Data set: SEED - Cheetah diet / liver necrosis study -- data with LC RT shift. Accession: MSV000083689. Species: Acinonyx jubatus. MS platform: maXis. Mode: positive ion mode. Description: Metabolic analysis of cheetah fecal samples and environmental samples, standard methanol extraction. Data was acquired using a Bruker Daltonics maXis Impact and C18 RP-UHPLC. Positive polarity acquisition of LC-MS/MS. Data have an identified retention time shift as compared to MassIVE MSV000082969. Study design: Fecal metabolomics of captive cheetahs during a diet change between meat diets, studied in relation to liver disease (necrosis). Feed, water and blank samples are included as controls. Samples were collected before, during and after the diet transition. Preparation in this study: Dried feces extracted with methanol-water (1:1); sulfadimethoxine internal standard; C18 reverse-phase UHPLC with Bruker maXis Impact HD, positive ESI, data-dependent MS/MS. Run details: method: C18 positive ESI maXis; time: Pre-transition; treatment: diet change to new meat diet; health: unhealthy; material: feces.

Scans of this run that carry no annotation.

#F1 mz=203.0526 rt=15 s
mz 70.0655 abund 62 / mz 72.0796 abund 101 / mz 84.0461 abund 67 / mz 84.0821 abund 118 / mz 84.9598 abund 1000
mz 98.9758 abund 100 / mz 100.0757 abund 49 / mz 101.9510 abund 75 / mz 102.9707 abund 137 / mz 114.0681 abund 48
mz 132.1023 abund 49 / mz 136.0602 abund 109 / mz 137.0637 abund 69 / mz 138.0555 abund 50 / mz 144.1030 abund 52
mz 146.0818 abund 45 / mz 156.0345 abund 64 / mz 158.1295 abund 83 / mz 163.9697 abund 60 / mz 181.9798 abund 113
mz 199.9881 abund 66 / mz 203.0534 abund 312

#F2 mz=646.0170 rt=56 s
mz 232.1196 abund 51 / mz 250.1290 abund 107 / mz 514.2087 abund 68 / mz 644.0105 abund 1000

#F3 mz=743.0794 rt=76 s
mz 122.0571 abund 170 / mz 210.0502 abund 102 / mz 644.0092 abund 1000 / mz 645.0198 abund 116 / mz 646.0151 abund 44

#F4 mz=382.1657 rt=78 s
mz 84.9597 abund 162 / mz 156.0318 abund 76 / mz 174.0414 abund 54 / mz 184.0287 abund 967 / mz 185.0284 abund 46
mz 202.0392 abund 1000 / mz 203.0413 abund 67 / mz 220.0490 abund 372 / mz 283.0978 abund 137

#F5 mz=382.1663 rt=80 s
mz 84.9588 abund 28 / mz 138.0235 abund 44 / mz 156.0343 abund 73 / mz 157.0377 abund 25 / mz 174.0401 abund 28
mz 184.0290 abund 855 / mz 185.0309 abund 55 / mz 202.0396 abund 1000 / mz 203.0428 abund 43 / mz 220.0509 abund 312
mz 237.0912 abund 28 / mz 283.0956 abund 131 / mz 284.1004 abund 29 / mz 301.1084 abund 44

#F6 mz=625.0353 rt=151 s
mz 393.9709 abund 24 / mz 455.9890 abund 23 / mz 475.9945 abund 27 / mz 477.9887 abund 41 / mz 540.0059 abund 113
mz 558.0162 abund 36 / mz 622.0287 abund 1000 / mz 623.0324 abund 166

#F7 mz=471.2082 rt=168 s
mz 132.0659 abund 129 / mz 161.0732 abund 51 / mz 166.0527 abund 80 / mz 195.0769 abund 467 / mz 196.0812 abund 72
mz 213.1226 abund 58 / mz 223.0718 abund 1000 / mz 224.0734 abund 169 / mz 294.1452 abund 75 / mz 322.1439 abund 110

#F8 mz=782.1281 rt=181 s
mz 144.0807 abund 1000 / mz 145.0841 abund 114 / mz 161.1066 abund 158 / mz 162.1102 abund 21 / mz 622.0273 abund 165

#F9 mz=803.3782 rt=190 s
mz 171.0764 abund 109 / mz 187.1077 abund 1000 / mz 189.0880 abund 75 / mz 199.1092 abund 123 / mz 288.1544 abund 92
mz 298.1404 abund 84 / mz 300.1202 abund 224 / mz 318.1289 abund 118 / mz 322.1388 abund 114 / mz 367.1986 abund 93
mz 385.2084 abund 731 / mz 386.2137 abund 133 / mz 419.1775 abund 360 / mz 437.1985 abund 76 / mz 486.2574 abund 160
mz 498.2181 abund 92 / mz 599.2651 abund 111 / mz 617.2789 abund 235 / mz 618.2756 abund 121 / mz 785.3607 abund 86
mz 786.3576 abund 69 / mz 803.3773 abund 585

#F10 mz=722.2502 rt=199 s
mz 132.0673 abund 25 / mz 133.0493 abund 36 / mz 145.0288 abund 34 / mz 173.0925 abund 25 / mz 177.0549 abund 1000
mz 178.0581 abund 101 / mz 273.0782 abund 66 / mz 291.0874 abund 57 / mz 309.0972 abund 419 / mz 310.1015 abund 68
mz 441.1386 abund 72 / mz 442.1449 abund 23 / mz 573.1808 abund 35

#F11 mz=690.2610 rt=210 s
mz 115.0400 abund 25 / mz 128.0723 abund 27 / mz 129.1028 abund 34 / mz 133.0494 abund 25 / mz 137.0593 abund 53
mz 143.0813 abund 25 / mz 145.0269 abund 42 / mz 173.0913 abund 58 / mz 177.0547 abund 1000 / mz 178.0582 abund 117
mz 179.0705 abund 217 / mz 189.0868 abund 25 / mz 232.1200 abund 28 / mz 291.0844 abund 33 / mz 309.0968 abund 213
mz 310.1013 abund 36 / mz 311.1141 abund 37 / mz 441.1385 abund 93 / mz 442.1426 abund 34 / mz 558.2187 abund 50
mz 560.2302 abund 27 / mz 690.2584 abund 48

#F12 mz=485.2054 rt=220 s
mz 86.0964 abund 34 / mz 116.0714 abund 103 / mz 122.0596 abund 21 / mz 161.0706 abund 27 / mz 195.0767 abund 496
mz 196.0800 abund 48 / mz 215.1406 abund 21 / mz 223.0716 abund 1000 / mz 224.0748 abund 125 / mz 232.1443 abund 23
mz 294.1449 abund 125 / mz 295.1475 abund 24 / mz 322.1397 abund 96 / mz 323.1432 abund 25

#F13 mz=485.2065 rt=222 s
mz 72.0808 abund 38 / mz 86.0966 abund 46 / mz 116.0711 abund 119 / mz 120.0808 abund 45 / mz 129.1024 abund 43
mz 143.1197 abund 27 / mz 161.0708 abund 28 / mz 166.0505 abund 27 / mz 167.0833 abund 33 / mz 173.0931 abund 53
mz 177.0558 abund 47 / mz 189.1224 abund 27 / mz 195.0765 abund 468 / mz 196.0795 abund 70 / mz 223.0715 abund 1000
mz 224.0757 abund 135 / mz 225.0735 abund 24 / mz 243.0829 abund 22 / mz 260.1386 abund 32 / mz 294.1446 abund 114
mz 295.1483 abund 25 / mz 322.1390 abund 107

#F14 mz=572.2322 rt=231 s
mz 70.0654 abund 28 / mz 86.0957 abund 49 / mz 116.0701 abund 52 / mz 127.0874 abund 23 / mz 128.0722 abund 31
mz 136.0770 abund 44 / mz 137.0601 abund 37 / mz 145.0283 abund 91 / mz 153.1022 abund 25 / mz 155.0802 abund 23
mz 173.0943 abund 33 / mz 177.0550 abund 1000 / mz 178.0578 abund 99 / mz 179.0698 abund 69 / mz 181.0505 abund 355
mz 182.0536 abund 64 / mz 183.1527 abund 27 / mz 215.1407 abund 23 / mz 265.1260 abund 27 / mz 309.0959 abund 151
mz 569.3139 abund 129 / mz 570.3190 abund 35

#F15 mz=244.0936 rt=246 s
mz 97.9689 abund 78 / mz 103.0519 abund 88 / mz 116.0482 abund 64 / mz 130.0668 abund 63 / mz 145.0772 abund 142
mz 153.0222 abund 310 / mz 157.0640 abund 60 / mz 170.0704 abund 238 / mz 171.0334 abund 75 / mz 172.0865 abund 1000
mz 183.0342 abund 62 / mz 189.0425 abund 131 / mz 191.0391 abund 57 / mz 198.0667 abund 775 / mz 199.0714 abund 151
mz 200.0808 abund 105 / mz 201.0443 abund 88 / mz 209.0473 abund 126 / mz 216.0760 abund 469 / mz 225.0715 abund 73
mz 227.0573 abund 236 / mz 244.0908 abund 83

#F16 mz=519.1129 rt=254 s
mz 85.0300 abund 35 / mz 86.0970 abund 123 / mz 120.0810 abund 109 / mz 129.1012 abund 37 / mz 130.0670 abund 42
mz 143.1182 abund 46 / mz 148.0043 abund 51 / mz 161.0934 abund 39 / mz 177.0533 abund 66 / mz 180.1026 abund 40
mz 197.1295 abund 63 / mz 215.1395 abund 161 / mz 225.1242 abund 41 / mz 233.1517 abund 40 / mz 243.1331 abund 55
mz 254.1492 abund 46 / mz 271.0600 abund 1000 / mz 272.0637 abund 267 / mz 273.0648 abund 37 / mz 279.1772 abund 43
mz 516.2527 abund 63 / mz 517.2429 abund 35

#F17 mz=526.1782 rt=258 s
mz 148.0045 abund 24 / mz 180.1004 abund 27 / mz 196.9451 abund 29 / mz 351.1608 abund 20 / mz 369.1722 abund 75
mz 375.1899 abund 22 / mz 387.1850 abund 137 / mz 388.1849 abund 36 / mz 405.1964 abund 88 / mz 406.1989 abund 31
mz 423.2049 abund 65 / mz 443.1483 abund 22 / mz 467.1352 abund 40 / mz 485.1522 abund 512 / mz 486.1530 abund 101
mz 487.1542 abund 53 / mz 503.1617 abund 1000 / mz 504.1656 abund 215 / mz 505.1615 abund 93 / mz 506.1644 abund 29
mz 507.1552 abund 23 / mz 521.1733 abund 76

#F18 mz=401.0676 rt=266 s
mz 85.0273 abund 46 / mz 121.1020 abund 49 / mz 163.1473 abund 101 / mz 164.1499 abund 34 / mz 199.0792 abund 41
mz 227.0712 abund 48 / mz 255.0661 abund 1000 / mz 256.0679 abund 147 / mz 257.0757 abund 37 / mz 265.0195 abund 42
mz 274.0393 abund 275 / mz 283.0423 abund 305 / mz 293.0121 abund 252 / mz 294.0143 abund 41 / mz 301.0409 abund 36
mz 311.0242 abund 222 / mz 312.0282 abund 42 / mz 329.0331 abund 427 / mz 330.0368 abund 96 / mz 339.0177 abund 38
mz 347.0457 abund 36 / mz 357.0302 abund 41

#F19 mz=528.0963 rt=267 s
mz 148.0046 abund 138 / mz 255.0649 abund 229 / mz 256.0693 abund 58 / mz 274.0381 abund 304 / mz 275.0414 abund 23
mz 277.0473 abund 1000 / mz 278.0504 abund 83 / mz 283.0446 abund 236 / mz 293.0122 abund 46 / mz 311.0232 abund 85
mz 329.0342 abund 72 / mz 345.1647 abund 39 / mz 368.1521 abund 34 / mz 400.1747 abund 35 / mz 470.1827 abund 31

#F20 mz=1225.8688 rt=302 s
mz 355.2637 abund 319 / mz 356.2669 abund 79 / mz 373.2740 abund 1000 / mz 374.2773 abund 265 / mz 375.2806 abund 35
mz 391.2846 abund 52 / mz 799.5688 abund 21

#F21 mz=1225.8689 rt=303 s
mz 353.2483 abund 29 / mz 355.2639 abund 319 / mz 356.2657 abund 76 / mz 373.2740 abund 1000 / mz 374.2781 abund 233
mz 375.2815 abund 35 / mz 389.2708 abund 32 / mz 391.2840 abund 33 / mz 407.2799 abund 55

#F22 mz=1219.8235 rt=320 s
mz 245.1544 abund 26 / mz 271.1698 abund 60 / mz 335.2379 abund 150 / mz 336.2414 abund 40 / mz 353.2485 abund 842
mz 354.2517 abund 221 / mz 355.2566 abund 37 / mz 371.2589 abund 439 / mz 372.2625 abund 115 / mz 373.2691 abund 23
mz 389.2695 abund 1000 / mz 390.2730 abund 263 / mz 391.2760 abund 42 / mz 407.2796 abund 124 / mz 408.2830 abund 35
mz 795.5410 abund 62 / mz 796.5439 abund 32 / mz 813.5508 abund 298 / mz 814.5545 abund 156 / mz 815.5579 abund 45

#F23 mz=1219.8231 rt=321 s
mz 245.1515 abund 32 / mz 271.1740 abund 44 / mz 335.2369 abund 117 / mz 353.2476 abund 735 / mz 354.2503 abund 205
mz 355.2570 abund 56 / mz 371.2586 abund 417 / mz 372.2602 abund 104 / mz 373.2698 abund 39 / mz 389.2690 abund 998
mz 390.2740 abund 292 / mz 391.2724 abund 33 / mz 407.2792 abund 1000 / mz 408.2820 abund 262 / mz 409.2854 abund 45
mz 795.5413 abund 39 / mz 796.5567 abund 24 / mz 813.5469 abund 162 / mz 814.5528 abund 82 / mz 815.5560 abund 24

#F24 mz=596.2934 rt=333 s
mz 99.9870 abund 26 / mz 126.0565 abund 47 / mz 165.0918 abund 36 / mz 168.0657 abund 32 / mz 186.0764 abund 26
mz 204.0868 abund 50 / mz 299.1402 abund 62 / mz 445.2202 abund 28 / mz 544.3370 abund 29 / mz 560.2784 abund 34
mz 576.2618 abund 33 / mz 578.2809 abund 79 / mz 579.2855 abund 32 / mz 593.3279 abund 31 / mz 594.2757 abund 363
mz 596.2921 abund 1000

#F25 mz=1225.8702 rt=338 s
mz 337.2538 abund 22 / mz 355.2642 abund 651 / mz 356.2675 abund 176 / mz 357.2706 abund 21 / mz 373.2749 abund 1000
mz 374.2781 abund 311 / mz 375.2809 abund 42 / mz 391.2850 abund 89 / mz 392.2888 abund 23 / mz 781.5620 abund 32
mz 799.5728 abund 98 / mz 800.5760 abund 50 / mz 817.5829 abund 317 / mz 818.5864 abund 174 / mz 819.5891 abund 48

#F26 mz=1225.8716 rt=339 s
mz 355.2641 abund 608 / mz 356.2672 abund 155 / mz 373.2746 abund 1000 / mz 374.2780 abund 274 / mz 375.2809 abund 37
mz 391.2851 abund 77 / mz 781.5623 abund 26 / mz 799.5725 abund 81 / mz 800.5761 abund 42 / mz 817.5826 abund 260
mz 818.5861 abund 138 / mz 819.5897 abund 36

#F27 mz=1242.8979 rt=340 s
mz 355.2643 abund 484 / mz 356.2677 abund 111 / mz 373.2749 abund 1000 / mz 374.2786 abund 264 / mz 375.2821 abund 36
mz 391.2848 abund 142 / mz 392.2894 abund 37 / mz 409.2953 abund 23 / mz 426.3223 abund 924 / mz 427.3261 abund 254
mz 428.3296 abund 43 / mz 431.2780 abund 339 / mz 432.2816 abund 66 / mz 799.5738 abund 69 / mz 800.5775 abund 33
mz 817.5835 abund 422 / mz 818.5869 abund 234 / mz 819.5880 abund 67 / mz 834.6074 abund 47 / mz 835.6127 abund 25
mz 839.5665 abund 104 / mz 840.5677 abund 33

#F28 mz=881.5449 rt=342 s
mz 195.1397 abund 22 / mz 337.2541 abund 46 / mz 339.2692 abund 42 / mz 355.2636 abund 1000 / mz 356.2665 abund 270
mz 357.2795 abund 539 / mz 358.2823 abund 141 / mz 373.2739 abund 695 / mz 374.2790 abund 187 / mz 375.2856 abund 43
mz 386.2887 abund 36 / mz 391.2856 abund 41

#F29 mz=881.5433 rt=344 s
mz 247.1712 abund 21 / mz 337.2537 abund 49 / mz 339.2662 abund 39 / mz 355.2634 abund 1000 / mz 356.2678 abund 258
mz 357.2790 abund 535 / mz 358.2819 abund 135 / mz 373.2735 abund 681 / mz 374.2772 abund 194 / mz 375.2854 abund 47
mz 391.2850 abund 53 / mz 397.2708 abund 77 / mz 409.2927 abund 22

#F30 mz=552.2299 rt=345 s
mz 107.0855 abund 74 / mz 215.1799 abund 91 / mz 335.2372 abund 73 / mz 355.2656 abund 84 / mz 357.2752 abund 96
mz 395.2259 abund 820 / mz 396.2305 abund 124 / mz 413.2370 abund 1000 / mz 414.2390 abund 327 / mz 429.2323 abund 121
mz 431.2476 abund 342 / mz 432.2529 abund 121 / mz 447.2438 abund 111 / mz 449.2589 abund 89 / mz 465.2597 abund 75
mz 493.1907 abund 909 / mz 494.1962 abund 214 / mz 511.2024 abund 916 / mz 512.2035 abund 359 / mz 529.2126 abund 908
mz 530.2173 abund 241 / mz 547.2263 abund 213

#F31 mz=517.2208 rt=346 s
mz 142.9388 abund 999 / mz 180.1024 abund 249 / mz 329.1201 abund 133 / mz 347.1236 abund 151 / mz 393.2100 abund 167
mz 395.2290 abund 167 / mz 411.2217 abund 549 / mz 412.2250 abund 176 / mz 413.2345 abund 256 / mz 414.2404 abund 158
mz 429.2314 abund 1000 / mz 430.2325 abund 250 / mz 431.2465 abund 602 / mz 432.2504 abund 145 / mz 447.2420 abund 553
mz 448.2453 abund 136 / mz 449.2552 abund 645 / mz 450.2613 abund 173 / mz 465.2502 abund 350 / mz 467.2676 abund 637
mz 468.2667 abund 208 / mz 485.2356 abund 115

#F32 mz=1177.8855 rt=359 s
mz 339.2690 abund 58 / mz 357.2795 abund 1000 / mz 358.2827 abund 258 / mz 359.2859 abund 35 / mz 375.2898 abund 259
mz 376.2933 abund 70

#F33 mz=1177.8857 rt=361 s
mz 339.2695 abund 53 / mz 357.2794 abund 1000 / mz 358.2828 abund 259 / mz 359.2865 abund 33 / mz 375.2898 abund 242
mz 376.2935 abund 63

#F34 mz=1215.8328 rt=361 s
mz 431.2478 abund 29 / mz 805.5306 abund 62 / mz 806.5346 abund 31 / mz 823.5406 abund 1000 / mz 824.5432 abund 511
mz 825.5464 abund 149 / mz 826.5493 abund 29 / mz 841.5505 abund 70 / mz 842.5555 abund 33 / mz 1215.8296 abund 38

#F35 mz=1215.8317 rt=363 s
mz 435.2499 abund 45 / mz 805.5292 abund 32 / mz 819.5085 abund 136 / mz 820.5126 abund 136 / mz 821.5236 abund 1000
mz 822.5271 abund 523 / mz 823.5383 abund 779 / mz 824.5422 abund 355 / mz 825.5412 abund 124 / mz 826.5391 abund 28
mz 827.5385 abund 22

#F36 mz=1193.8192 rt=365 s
mz 413.2665 abund 1000 / mz 414.2700 abund 262 / mz 415.2718 abund 42 / mz 431.2778 abund 31 / mz 803.5421 abund 125
mz 804.5446 abund 74 / mz 805.5468 abund 21

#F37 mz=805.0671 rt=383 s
mz 357.2792 abund 219 / mz 358.2821 abund 60 / mz 415.2823 abund 1000 / mz 416.2859 abund 198 / mz 417.2892 abund 25
mz 433.2930 abund 130 / mz 434.2976 abund 26 / mz 608.4195 abund 38 / mz 608.9205 abund 32

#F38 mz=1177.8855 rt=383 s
mz 195.1382 abund 22 / mz 243.2108 abund 21 / mz 321.2579 abund 22 / mz 339.2686 abund 151 / mz 340.2719 abund 40
mz 357.2793 abund 1000 / mz 358.2825 abund 589 / mz 359.2856 abund 77 / mz 375.2896 abund 369 / mz 376.2930 abund 101
mz 393.3000 abund 40 / mz 767.5817 abund 57 / mz 768.5849 abund 33 / mz 785.5923 abund 254 / mz 786.5957 abund 146
mz 787.5992 abund 39

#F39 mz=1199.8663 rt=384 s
mz 415.2825 abund 1000 / mz 416.2860 abund 259 / mz 417.2891 abund 41 / mz 433.2931 abund 129 / mz 434.2967 abund 33
mz 807.5740 abund 173 / mz 808.5779 abund 92 / mz 809.5815 abund 25

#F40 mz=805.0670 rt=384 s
mz 357.2794 abund 225 / mz 358.2828 abund 56 / mz 413.2667 abund 31 / mz 415.2825 abund 1000 / mz 416.2863 abund 200
mz 417.2893 abund 25 / mz 433.2928 abund 135 / mz 434.2962 abund 26 / mz 608.4193 abund 40 / mz 608.9199 abund 36

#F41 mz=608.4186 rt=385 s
mz 161.1330 abund 28 / mz 175.1480 abund 27 / mz 195.1389 abund 31 / mz 215.1792 abund 39 / mz 221.1534 abund 31
mz 243.2097 abund 27 / mz 247.1695 abund 44 / mz 261.1848 abund 41 / mz 275.2006 abund 43 / mz 339.2672 abund 38
mz 357.2787 abund 1000 / mz 358.2821 abund 268 / mz 359.2859 abund 49 / mz 395.2271 abund 33 / mz 412.2737 abund 27
mz 413.2367 abund 106 / mz 431.2471 abund 403 / mz 432.2501 abund 127 / mz 449.2585 abund 415 / mz 450.2619 abund 120
mz 467.2681 abund 156 / mz 468.2735 abund 47

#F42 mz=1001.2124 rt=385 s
mz 339.2721 abund 56 / mz 357.2800 abund 800 / mz 358.2826 abund 237 / mz 403.2668 abund 48 / mz 412.2747 abund 116
mz 421.2779 abund 51 / mz 449.2569 abund 34 / mz 590.4119 abund 49 / mz 599.4135 abund 117 / mz 599.9183 abund 74
mz 607.3264 abund 33 / mz 607.4127 abund 63 / mz 607.9161 abund 57 / mz 608.4195 abund 1000 / mz 608.9212 abund 767
mz 609.4241 abund 369 / mz 609.9239 abund 118 / mz 610.4225 abund 51 / mz 805.5302 abund 111 / mz 806.5338 abund 58
mz 823.5403 abund 240 / mz 824.5455 abund 128

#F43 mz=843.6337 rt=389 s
mz 357.2792 abund 148 / mz 358.2808 abund 53 / mz 395.2980 abund 39 / mz 397.3107 abund 1000 / mz 398.3142 abund 290
mz 399.3183 abund 39 / mz 413.3049 abund 38 / mz 415.3213 abund 592 / mz 416.3241 abund 159 / mz 417.3258 abund 26

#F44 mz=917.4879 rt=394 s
mz 857.4495 abund 24 / mz 917.4893 abund 1000

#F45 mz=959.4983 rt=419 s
mz 109.0313 abund 25 / mz 959.4992 abund 1000

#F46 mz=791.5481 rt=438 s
mz 71.0862 abund 32 / mz 123.1183 abund 33 / mz 195.1388 abund 30 / mz 287.2460 abund 41 / mz 397.2410 abund 31
mz 399.3329 abund 32 / mz 415.2515 abund 553 / mz 416.2552 abund 160 / mz 421.2647 abund 33 / mz 433.2639 abund 647
mz 434.2675 abund 194 / mz 435.2687 abund 50 / mz 451.2726 abund 1000 / mz 452.2740 abund 349 / mz 453.2740 abund 38
mz 791.5499 abund 469

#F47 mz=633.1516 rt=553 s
mz 223.0610 abund 54 / mz 224.0635 abund 26 / mz 225.0540 abund 41 / mz 266.9977 abund 41 / mz 269.0065 abund 21
mz 281.0506 abund 31 / mz 283.0443 abund 21 / mz 285.0111 abund 28 / mz 287.0086 abund 49 / mz 299.0634 abund 35
mz 300.0608 abund 22 / mz 301.0613 abund 31 / mz 355.0722 abund 67 / mz 356.0739 abund 80 / mz 357.0679 abund 117
mz 358.0689 abund 21 / mz 371.1065 abund 19 / mz 372.0963 abund 17 / mz 373.0974 abund 17 / mz 633.1505 abund 1000

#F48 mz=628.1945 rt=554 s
mz 73.0477 abund 120 / mz 223.0634 abund 333 / mz 224.0648 abund 143 / mz 225.0409 abund 192 / mz 266.9984 abund 121
mz 281.0508 abund 221 / mz 285.0093 abund 314 / mz 286.0146 abund 55 / mz 299.0620 abund 377 / mz 300.0631 abund 103
mz 341.0171 abund 134 / mz 342.0199 abund 78 / mz 343.0110 abund 58 / mz 355.0699 abund 1000 / mz 356.0715 abund 339
mz 357.0714 abund 184 / mz 359.0286 abund 183 / mz 371.1012 abund 189 / mz 372.1002 abund 71 / mz 373.0913 abund 66
mz 391.3065 abund 55 / mz 429.0919 abund 63

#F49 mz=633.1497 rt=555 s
mz 147.0681 abund 24 / mz 223.0646 abund 69 / mz 224.0665 abund 45 / mz 225.0364 abund 26 / mz 225.0617 abund 32
mz 226.0535 abund 26 / mz 266.9981 abund 23 / mz 285.0069 abund 25 / mz 287.0065 abund 32 / mz 299.0615 abund 76
mz 300.0608 abund 23 / mz 355.0707 abund 89 / mz 356.0693 abund 50 / mz 357.0665 abund 85 / mz 358.0594 abund 22
mz 359.0235 abund 42 / mz 361.0257 abund 53 / mz 362.0311 abund 21 / mz 373.0939 abund 37 / mz 633.1522 abund 1000

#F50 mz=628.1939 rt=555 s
mz 73.0441 abund 66 / mz 171.0133 abund 73 / mz 223.0623 abund 342 / mz 224.0663 abund 120 / mz 225.0443 abund 78
mz 226.0419 abund 69 / mz 266.9979 abund 142 / mz 281.0522 abund 307 / mz 285.0101 abund 466 / mz 297.0834 abund 72
mz 299.0624 abund 389 / mz 300.0620 abund 173 / mz 301.0598 abund 82 / mz 303.0186 abund 82 / mz 341.0173 abund 128
mz 355.0713 abund 1000 / mz 356.0687 abund 453 / mz 357.0674 abund 171 / mz 359.0284 abund 135 / mz 371.1044 abund 134
mz 429.0847 abund 107 / mz 625.0422 abund 82

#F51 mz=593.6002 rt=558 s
mz 282.2737 abund 49 / mz 301.1541 abund 41 / mz 309.3247 abund 208 / mz 310.3121 abund 1000 / mz 311.3159 abund 223
mz 312.3166 abund 41 / mz 327.3378 abund 189 / mz 328.3437 abund 91 / mz 338.3461 abund 54 / mz 593.5963 abund 42

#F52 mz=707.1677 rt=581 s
mz 223.0627 abund 24 / mz 227.0378 abund 25 / mz 299.0655 abund 28 / mz 301.0599 abund 23 / mz 355.0702 abund 36
mz 356.0728 abund 26 / mz 357.0647 abund 52 / mz 359.0350 abund 26 / mz 360.0252 abund 34 / mz 361.0294 abund 48
mz 371.0993 abund 24 / mz 373.0955 abund 29 / mz 431.0868 abund 75 / mz 707.1688 abund 1000

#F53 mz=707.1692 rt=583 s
mz 207.0332 abund 13 / mz 223.0638 abund 31 / mz 225.0574 abund 28 / mz 267.0016 abund 23 / mz 268.9935 abund 26
mz 283.0475 abund 15 / mz 285.0102 abund 35 / mz 286.0140 abund 14 / mz 287.0080 abund 25 / mz 299.0644 abund 41
mz 300.0704 abund 18 / mz 301.0600 abund 19 / mz 355.0728 abund 60 / mz 356.0714 abund 56 / mz 357.0674 abund 57
mz 358.0632 abund 27 / mz 360.0298 abund 19 / mz 361.0259 abund 24 / mz 372.1014 abund 13 / mz 373.0960 abund 32
mz 431.0861 abund 20 / mz 707.1690 abund 1000

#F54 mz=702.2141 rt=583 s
mz 73.0464 abund 89 / mz 149.0455 abund 93 / mz 223.0643 abund 469 / mz 224.0650 abund 97 / mz 225.0424 abund 170
mz 267.0009 abund 122 / mz 281.0513 abund 172 / mz 285.0119 abund 274 / mz 297.0837 abund 94 / mz 299.0626 abund 360
mz 300.0640 abund 116 / mz 341.0165 abund 176 / mz 355.0711 abund 1000 / mz 356.0721 abund 362 / mz 357.0681 abund 221
mz 359.0294 abund 296 / mz 360.0294 abund 139 / mz 361.0258 abund 152 / mz 371.1035 abund 192 / mz 372.1051 abund 122
mz 429.0877 abund 193 / mz 430.0874 abund 119

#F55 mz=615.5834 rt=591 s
mz 269.9376 abund 38 / mz 540.0144 abund 73 / mz 558.0062 abund 40 / mz 612.4185 abund 42 / mz 615.5798 abund 1000

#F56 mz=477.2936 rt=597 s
mz 80.9499 abund 28 / mz 91.0544 abund 60 / mz 147.1153 abund 44 / mz 153.0011 abund 44 / mz 177.0145 abund 26
mz 184.8894 abund 40 / mz 251.0453 abund 47 / mz 253.0435 abund 1000 / mz 254.0468 abund 221 / mz 255.0470 abund 42
mz 271.0544 abund 41 / mz 309.1074 abund 539 / mz 310.1080 abund 136 / mz 311.1112 abund 28 / mz 327.1168 abund 97
mz 363.1727 abund 30 / mz 365.1682 abund 270 / mz 366.1656 abund 36 / mz 383.1775 abund 28 / mz 461.2571 abund 38

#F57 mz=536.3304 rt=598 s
mz 253.0423 abund 390 / mz 254.0507 abund 70 / mz 256.2635 abund 46 / mz 281.2956 abund 182 / mz 282.2791 abund 1000
mz 283.2846 abund 230 / mz 299.3045 abund 176 / mz 309.1049 abund 625 / mz 310.1111 abund 44 / mz 318.7939 abund 58
mz 327.1123 abund 43 / mz 363.7828 abund 51 / mz 365.1676 abund 554 / mz 366.1704 abund 120 / mz 381.8015 abund 51
mz 383.1927 abund 45 / mz 384.1831 abund 33 / mz 408.7893 abund 45 / mz 421.2291 abund 110 / mz 477.2869 abund 43
mz 497.2940 abund 35 / mz 499.2757 abund 92

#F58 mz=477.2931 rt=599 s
mz 80.9478 abund 46 / mz 91.0553 abund 85 / mz 121.0132 abund 69 / mz 137.0107 abund 77 / mz 147.1173 abund 120
mz 153.0027 abund 86 / mz 251.0468 abund 96 / mz 253.0438 abund 1000 / mz 254.0459 abund 156 / mz 307.1069 abund 105
mz 309.1064 abund 412 / mz 310.1136 abund 61 / mz 363.1690 abund 60 / mz 365.1658 abund 238 / mz 366.1640 abund 42
mz 367.1766 abund 60

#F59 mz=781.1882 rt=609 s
mz 73.0468 abund 68 / mz 223.0658 abund 94 / mz 224.0680 abund 46 / mz 225.0496 abund 51 / mz 285.0125 abund 50
mz 299.0631 abund 129 / mz 300.0616 abund 52 / mz 301.0584 abund 57 / mz 355.0722 abund 179 / mz 356.0742 abund 128
mz 357.0693 abund 189 / mz 358.0635 abund 62 / mz 360.0240 abund 45 / mz 361.0279 abund 48 / mz 371.0976 abund 43
mz 372.1029 abund 51 / mz 373.1000 abund 37 / mz 429.0877 abund 51 / mz 430.0909 abund 47 / mz 431.0879 abund 62
mz 447.1193 abund 37 / mz 781.1869 abund 1000

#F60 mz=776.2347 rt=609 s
mz 149.0439 abund 100 / mz 167.0553 abund 79 / mz 223.0639 abund 331 / mz 225.0433 abund 106 / mz 266.9986 abund 80
mz 281.0529 abund 154 / mz 285.0115 abund 148 / mz 297.0827 abund 92 / mz 299.0608 abund 485 / mz 300.0618 abund 85
mz 341.0182 abund 273 / mz 355.0703 abund 1000 / mz 356.0706 abund 441 / mz 357.0680 abund 245 / mz 359.0286 abund 268
mz 360.0293 abund 98 / mz 361.0334 abund 79 / mz 371.1000 abund 316 / mz 372.0993 abund 145 / mz 373.0955 abund 103
mz 429.0868 abund 252 / mz 431.0857 abund 79

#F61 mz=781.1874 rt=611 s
mz 223.0650 abund 93 / mz 281.0511 abund 55 / mz 282.0507 abund 60 / mz 285.0146 abund 46 / mz 299.0672 abund 68
mz 300.0662 abund 99 / mz 301.0624 abund 37 / mz 341.0150 abund 40 / mz 342.0210 abund 32 / mz 355.0705 abund 191
mz 356.0691 abund 202 / mz 357.0695 abund 175 / mz 358.0723 abund 48 / mz 359.0309 abund 56 / mz 361.0294 abund 62
mz 371.1071 abund 36 / mz 373.0967 abund 42 / mz 429.0909 abund 34 / mz 430.0891 abund 46 / mz 431.0816 abund 55
mz 432.0912 abund 32 / mz 781.1873 abund 1000

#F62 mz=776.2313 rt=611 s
mz 73.0479 abund 69 / mz 223.0635 abund 248 / mz 225.0411 abund 89 / mz 267.0001 abund 84 / mz 281.0506 abund 157
mz 285.0084 abund 196 / mz 286.0123 abund 114 / mz 297.0832 abund 130 / mz 299.0612 abund 355 / mz 300.0631 abund 189
mz 341.0186 abund 141 / mz 342.0219 abund 71 / mz 355.0695 abund 1000 / mz 356.0697 abund 289 / mz 357.0701 abund 182
mz 359.0289 abund 320 / mz 360.0294 abund 76 / mz 361.0272 abund 72 / mz 371.1041 abund 281 / mz 372.1032 abund 125
mz 429.0877 abund 150 / mz 445.1169 abund 72

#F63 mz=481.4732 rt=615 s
mz 197.2032 abund 49 / mz 198.1831 abund 93 / mz 225.2312 abund 128 / mz 226.2170 abund 652 / mz 227.2213 abund 165
mz 254.2512 abund 62 / mz 281.2936 abund 63 / mz 282.2805 abund 1000 / mz 283.2798 abund 188 / mz 299.3037 abund 112
mz 310.3141 abund 285
